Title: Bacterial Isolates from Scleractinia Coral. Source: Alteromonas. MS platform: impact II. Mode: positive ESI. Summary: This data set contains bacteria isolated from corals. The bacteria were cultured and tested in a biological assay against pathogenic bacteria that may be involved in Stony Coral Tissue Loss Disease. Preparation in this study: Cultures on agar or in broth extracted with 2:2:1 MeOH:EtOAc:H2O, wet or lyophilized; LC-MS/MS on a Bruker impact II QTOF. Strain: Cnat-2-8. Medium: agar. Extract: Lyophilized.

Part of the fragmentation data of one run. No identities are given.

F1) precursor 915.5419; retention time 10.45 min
438.1872:100 | 915.5431:90 | 282.1814:44 | 194.0811:27 | 396.1769:10 | 913.5276:10
324.1919:8 | 265.1545:5

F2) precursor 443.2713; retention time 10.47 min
121.0281:100 | 137.0230:76 | 194.0811:71 | 443.2693:59 | 178.0859:45 | 352.1869:41
240.2323:15 | 383.2607:13 | 302.1715:11 | 375.2610:9 | 282.1818:9 | 72.0806:4
351.1793:4

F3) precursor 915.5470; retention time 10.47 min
438.1866:100 | 915.5422:87 | 282.1809:40 | 194.0808:29 | 396.1761:10 | 324.1920:8
913.5264:7

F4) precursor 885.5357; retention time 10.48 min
885.5317:100 | 438.1870:86 | 194.0812:44 | 282.1814:40 | 883.5181:16 | 422.1928:14
396.1760:10 | 324.1921:9 | 178.0863:6 | 448.3546:5 | 366.2024:5

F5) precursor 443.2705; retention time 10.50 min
121.0283:100 | 194.0811:71 | 137.0231:63 | 443.2694:55 | 178.0863:46 | 352.1867:36
240.2326:13 | 383.2585:12 | 302.1717:10 | 374.2550:8 | 282.1803:8 | 266.1868:5

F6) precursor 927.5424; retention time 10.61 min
438.1864:100 | 927.5415:65 | 282.1805:29 | 439.1893:21 | 194.0807:19 | 396.1756:10
324.1912:7 | 283.1838:5

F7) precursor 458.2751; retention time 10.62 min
137.0229:100 | 194.0806:92 | 458.2742:43 | 390.2667:37 | 360.1833:26 | 254.2470:15
302.1702:12 | 282.1805:11 | 195.0842:10 | 138.0262:9 | 438.1861:8 | 381.7541:6
265.1538:5 | 121.0279:4 | 146.1651:4

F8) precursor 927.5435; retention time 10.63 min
438.1856:100 | 927.5404:70 | 282.1802:31 | 439.1889:21 | 194.0804:20 | 396.1753:9
324.1910:7

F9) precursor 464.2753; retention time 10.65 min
137.0229:100 | 194.0807:88 | 464.2739:57 | 396.2664:45 | 360.1832:31 | 396.7679:20
266.2473:18 | 282.1803:13 | 302.1705:12 | 438.1866:11 | 195.0837:10 | 138.0262:8
387.7535:6 | 397.2697:5 | 265.1542:5 | 146.1648:4

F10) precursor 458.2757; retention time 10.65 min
137.0227:100 | 194.0806:83 | 458.2744:57 | 390.2662:49 | 360.1830:33 | 254.2472:15
282.1802:11 | 302.1707:10 | 438.1865:9 | 381.7544:7 | 121.0281:5 | 146.1647:5
178.0860:4 | 265.1540:4

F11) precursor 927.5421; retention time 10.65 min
438.1859:100 | 927.5410:68 | 282.1802:31 | 439.1887:21 | 194.0805:20 | 396.1753:10
324.1905:7 | 265.1537:4

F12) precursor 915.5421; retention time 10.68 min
438.1865:100 | 915.5416:78 | 282.1808:36 | 194.0809:24 | 396.1762:10 | 324.1915:7
265.1540:4

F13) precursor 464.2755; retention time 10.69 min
137.0232:100 | 194.0810:89 | 464.2751:52 | 396.2673:42 | 360.1839:28 | 266.2478:18
282.1812:13 | 302.1709:12 | 195.0846:11 | 438.1875:10 | 138.0266:8 | 387.7549:7
397.2706:5 | 265.1550:5

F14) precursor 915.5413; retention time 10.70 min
438.1867:100 | 915.5424:78 | 282.1810:36 | 194.0812:25 | 396.1767:10 | 324.1916:8
265.1543:4

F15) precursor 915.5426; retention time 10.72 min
438.1868:100 | 915.5424:81 | 282.1807:38 | 194.0810:25 | 396.1765:10 | 324.1921:8
265.1544:5 | 912.5498:4

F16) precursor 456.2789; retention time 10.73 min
137.0231:100 | 194.0810:83 | 390.2672:41 | 360.1841:28 | 121.0282:14 | 254.2477:13
456.2770:12 | 302.1704:11 | 178.0863:11 | 282.1810:10 | 352.1861:9 | 438.1874:8
381.7545:7 | 388.2697:6 | 146.1653:4

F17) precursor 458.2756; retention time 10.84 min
137.0230:100 | 194.0809:84 | 458.2752:54 | 390.2673:47 | 360.1844:32 | 254.2478:14
302.1707:11 | 282.1811:10 | 121.0282:8 | 438.1875:8 | 381.7542:7 | 138.0266:7
178.0861:6 | 456.2792:5 | 352.1859:5 | 388.2695:4 | 146.1650:4

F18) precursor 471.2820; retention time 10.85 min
137.0230:100 | 194.0811:85 | 471.2827:50 | 403.2753:20 | 360.1835:19 | 469.3059:17
282.1818:12 | 72.0800:5

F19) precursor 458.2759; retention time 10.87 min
137.0231:100 | 194.0810:85 | 458.2753:57 | 390.2673:48 | 360.1838:32 | 254.2482:14
302.1717:11 | 282.1810:10 | 438.1877:9 | 121.0283:8 | 381.7551:7 | 352.1866:6
178.0867:6 | 456.2784:5 | 265.1550:4 | 285.1447:4 | 388.2687:4 | 146.1655:4

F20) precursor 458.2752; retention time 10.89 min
137.0229:100 | 194.0808:87 | 458.2742:54 | 390.2667:46 | 360.1836:33 | 254.2475:14
121.0281:11 | 282.1812:11 | 302.1709:11 | 438.1876:8 | 178.0862:7 | 381.7541:7
352.1859:7 | 456.2771:7 | 388.2690:5 | 146.1645:4 | 265.1542:4

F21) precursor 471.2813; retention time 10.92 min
137.0233:100 | 194.0811:84 | 471.2819:53 | 403.2740:29 | 280.2634:27 | 360.1836:26
469.3056:24 | 282.1812:13

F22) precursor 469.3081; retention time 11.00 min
137.0231:100 | 194.0812:63 | 403.2752:36 | 360.1841:32 | 280.2638:13 | 469.3075:12
394.7620:9 | 282.1817:6

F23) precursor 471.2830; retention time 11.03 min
137.0229:100 | 194.0807:89 | 471.2823:64 | 403.2750:44 | 360.1836:32 | 280.2629:17
302.1709:12 | 282.1806:12 | 438.1871:9 | 195.0838:8 | 394.7619:7 | 469.3061:5
265.1543:4

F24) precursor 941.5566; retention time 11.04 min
438.1861:100 | 941.5567:75 | 282.1804:37 | 194.0806:24 | 396.1763:10 | 324.1910:8
265.1542:5

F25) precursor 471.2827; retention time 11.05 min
137.0230:100 | 194.0808:93 | 471.2831:47 | 403.2752:33 | 360.1841:24 | 280.2634:17
282.1808:12 | 302.1708:11 | 438.1864:10 | 195.0842:10 | 138.0264:8 | 265.1541:5
394.7627:4 | 146.1648:4

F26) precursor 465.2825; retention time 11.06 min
137.0231:100 | 194.0809:94 | 465.2817:56 | 397.2749:34 | 360.1837:30 | 268.2628:13
302.1709:12 | 282.1808:11 | 438.1856:8 | 396.2671:4

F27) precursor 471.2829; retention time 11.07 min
137.0234:100 | 194.0814:93 | 471.2835:47 | 403.2755:32 | 360.1845:25 | 280.2639:16
282.1814:12 | 302.1720:11 | 438.1887:10 | 195.0846:10 | 138.0268:7 | 265.1557:5
394.7628:5 | 146.1653:4

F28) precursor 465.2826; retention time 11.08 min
137.0233:100 | 194.0813:88 | 465.2830:50 | 397.2761:33 | 360.1845:25 | 268.2639:12
282.1816:11 | 302.1719:10 | 438.1880:7 | 396.2688:5 | 388.7634:4

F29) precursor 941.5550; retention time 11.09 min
438.1878:100 | 941.5606:76 | 282.1815:39 | 194.0815:24 | 396.1775:10 | 324.1934:7
265.1552:4

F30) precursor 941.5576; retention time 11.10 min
438.1864:100 | 941.5574:74 | 282.1807:34 | 194.0806:22 | 396.1762:10 | 324.1913:8

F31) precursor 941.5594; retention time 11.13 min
438.1865:100 | 941.5573:74 | 282.1806:35 | 194.0807:22 | 396.1757:9 | 324.1914:8

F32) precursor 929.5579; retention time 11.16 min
438.1874:100 | 929.5593:82 | 282.1813:39 | 194.0813:26 | 396.1770:9 | 324.1919:8
927.5452:5 | 265.1548:4

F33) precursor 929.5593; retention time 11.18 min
438.1873:100 | 929.5594:81 | 282.1813:38 | 194.0812:24 | 396.1768:9 | 324.1922:8
265.1550:5

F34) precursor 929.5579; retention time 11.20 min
438.1874:100 | 929.5594:79 | 282.1814:38 | 194.0813:26 | 396.1769:11 | 324.1919:7
265.1555:5

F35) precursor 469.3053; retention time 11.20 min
137.0231:100 | 194.0809:65 | 403.2753:55 | 360.1842:45 | 280.2634:13 | 394.7625:13
469.3060:11 | 282.1813:7 | 302.1709:6 | 285.1446:5

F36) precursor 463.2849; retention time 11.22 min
137.0229:100 | 194.0810:89 | 397.2755:42 | 360.1843:32 | 268.2637:14 | 282.1806:12
302.1709:10 | 438.1874:10 | 463.2852:8 | 121.0282:7 | 388.7622:7 | 178.0859:7
195.0844:5 | 352.1871:4 | 265.1561:4

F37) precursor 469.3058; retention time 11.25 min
137.0230:100 | 194.0808:63 | 403.2753:49 | 360.1841:39 | 280.2628:13 | 469.3064:12
394.7625:12 | 282.1810:7 | 302.1709:7 | 368.0849:5 | 285.1451:5

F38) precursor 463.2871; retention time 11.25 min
137.0230:100 | 194.0808:84 | 397.2753:42 | 360.1844:28 | 268.2633:13 | 282.1814:11
302.1713:10 | 438.1862:9 | 121.0287:7 | 388.7643:6 | 178.0857:6 | 463.2850:6
146.1645:5

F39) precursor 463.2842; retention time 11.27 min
137.0229:100 | 194.0807:84 | 397.2750:45 | 360.1837:32 | 268.2628:14 | 302.1707:11
282.1809:10 | 438.1863:8 | 388.7625:7 | 121.0283:6 | 463.2855:5 | 146.1645:5

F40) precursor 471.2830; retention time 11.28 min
137.0230:100 | 194.0809:93 | 471.2826:42 | 403.2747:29 | 360.1836:22 | 280.2628:16
282.1808:12 | 302.1710:11 | 438.1870:11 | 368.0847:10 | 469.3040:5 | 394.7618:5
265.1545:5 | 146.1649:4

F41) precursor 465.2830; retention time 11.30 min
137.0232:100 | 194.0811:92 | 465.2833:48 | 397.2755:34 | 360.1846:26 | 268.2636:16
282.1813:13 | 302.1715:12 | 195.0846:10 | 438.1869:10 | 138.0265:8 | 388.7634:5
265.1555:5 | 146.1651:5

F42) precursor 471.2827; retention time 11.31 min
137.0231:100 | 194.0809:83 | 471.2832:52 | 403.2754:36 | 360.1845:26 | 280.2637:13
282.1810:11 | 302.1706:11 | 368.0863:8 | 438.1859:8 | 394.7613:5

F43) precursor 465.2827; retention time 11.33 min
137.0232:100 | 194.0813:91 | 465.2837:48 | 397.2759:37 | 360.1848:26 | 268.2640:16
282.1816:12 | 302.1713:12 | 195.0845:10 | 438.1878:9 | 138.0267:7 | 388.7628:6
265.1552:4 | 146.1654:4

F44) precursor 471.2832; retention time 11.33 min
137.0233:100 | 194.0812:82 | 471.2839:59 | 403.2759:32 | 360.1846:23 | 280.2644:14
282.1820:11 | 302.1711:10 | 438.1877:8 | 368.0856:7 | 469.3086:5 | 394.7637:5

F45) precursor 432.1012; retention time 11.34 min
329.0746:100 | 432.1018:29 | 357.0697:18

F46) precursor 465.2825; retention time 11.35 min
137.0231:100 | 194.0810:93 | 465.2829:52 | 397.2752:39 | 360.1840:26 | 268.2633:17
282.1813:13 | 302.1711:12 | 438.1873:11 | 195.0845:10 | 138.0263:7 | 388.7626:6
146.1649:5 | 265.1548:5 | 121.0280:5 | 178.0861:4

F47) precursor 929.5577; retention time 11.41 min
438.1874:100 | 929.5588:58 | 282.1810:34 | 439.1903:23 | 194.0812:21 | 294.2790:13
396.1767:10 | 324.1919:7 | 265.1546:4

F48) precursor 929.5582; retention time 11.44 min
438.1865:100 | 929.5582:71 | 294.2786:42 | 282.1806:37 | 194.0806:22 | 466.2929:11
396.1766:10 | 324.1912:8 | 265.1540:4

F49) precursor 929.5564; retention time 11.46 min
438.1867:100 | 929.5579:77 | 294.2786:41 | 282.1808:37 | 194.0808:23 | 466.2919:10
396.1766:9 | 324.1915:8

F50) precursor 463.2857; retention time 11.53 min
294.2785:100 | 194.0806:92 | 137.0228:86 | 121.0278:35 | 463.2849:32 | 397.2752:29
360.1838:20 | 352.1860:14 | 302.1704:11 | 268.2624:11 | 282.1795:10 | 438.1869:9
146.1650:5 | 388.7633:4

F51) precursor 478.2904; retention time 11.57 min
137.0230:100 | 194.0809:92 | 478.2906:44 | 410.2823:25 | 360.1842:16 | 294.2792:14
282.1808:12 | 302.1709:9 | 438.1870:9 | 476.2739:6

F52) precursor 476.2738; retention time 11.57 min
137.0230:100 | 194.0807:66 | 410.2813:38 | 360.1840:28 | 476.2748:14 | 294.2784:13
401.7682:8 | 282.1802:7

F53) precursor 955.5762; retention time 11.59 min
438.1868:100 | 955.5728:91 | 282.1810:38 | 194.0811:24 | 396.1762:10 | 324.1913:9

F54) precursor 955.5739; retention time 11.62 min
438.1867:100 | 955.5745:77 | 282.1807:34 | 194.0810:21 | 396.1766:10 | 324.1916:8

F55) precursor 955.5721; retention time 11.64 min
438.1866:100 | 955.5734:74 | 282.1807:32 | 194.0809:18 | 396.1763:9 | 324.1916:7

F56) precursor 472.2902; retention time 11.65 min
137.0229:100 | 194.0807:100 | 472.2899:58 | 404.2826:26 | 360.1834:23 | 282.2784:21
299.2585:10

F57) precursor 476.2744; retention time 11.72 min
137.0229:100 | 194.0810:68 | 410.2825:43 | 360.1840:38 | 294.2786:13 | 401.7692:9
282.1810:7 | 302.1719:6

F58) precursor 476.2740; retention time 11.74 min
137.0230:100 | 194.0807:67 | 410.2826:40 | 360.1833:33 | 294.2791:13 | 401.7691:9
302.1706:7 | 282.1807:6

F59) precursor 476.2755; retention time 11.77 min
137.0230:100 | 194.0807:69 | 410.2825:42 | 360.1842:32 | 294.2788:11 | 401.7698:8
302.1717:6 | 282.1822:5 | 476.2738:4

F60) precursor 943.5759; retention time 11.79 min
438.1872:100 | 943.5740:95 | 282.1809:41 | 194.0812:26 | 396.1762:9 | 324.1917:8
940.5847:6 | 265.1544:4
